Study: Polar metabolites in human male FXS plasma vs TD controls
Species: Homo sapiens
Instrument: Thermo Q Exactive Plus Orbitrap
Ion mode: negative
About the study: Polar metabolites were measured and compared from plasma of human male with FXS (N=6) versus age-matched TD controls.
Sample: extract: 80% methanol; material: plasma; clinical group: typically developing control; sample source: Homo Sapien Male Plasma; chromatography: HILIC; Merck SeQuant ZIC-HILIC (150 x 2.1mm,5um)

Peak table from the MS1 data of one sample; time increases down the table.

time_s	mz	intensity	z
578	215.032	8.3e4	-
578	221.060	7.1e4	-
579	236.988	1.5e5	-
579	72.992	1.3e5	-
579	172.969	7.4e4	-
580	221.012	1.6e5	-
581	78.958	3.9e5	-
581	127.039	1.0e5	-
581	185.046	9.5e4	-
581	148.014	7.9e4	-
581	141.066	7.0e4	-
581	401.070	6.8e4	-
581	138.055	6.7e4	-
582	261.073	3.4e5	-
582	165.018	1.9e5	-
582	227.105	1.0e5	-
582	156.951	9.9e4	-
582	188.093	9.3e4	-
582	176.001	8.6e4	-
582	175.953	6.7e4	-
584	167.020	1.4e5	-
584	230.997	9.1e4	-
584	195.051	7.6e4	-
584	430.836	8.0e4	-
585	121.040	7.9e5	-
585	90.008	7.7e5	-
585	108.019	6.7e5	-
585	116.024	2.7e5	-
585	164.046	2.5e5	-
585	94.003	2.3e5	-
585	108.055	2.3e5	-
585	200.094	1.9e5	-
585	94.982	1.8e5	-
585	158.035	1.8e5	-
585	205.072	1.7e5	-
585	135.067	1.7e5	-
585	191.057	1.7e5	-
585	199.073	1.7e5	-
585	176.057	1.6e5	-
585	164.082	1.6e5	-
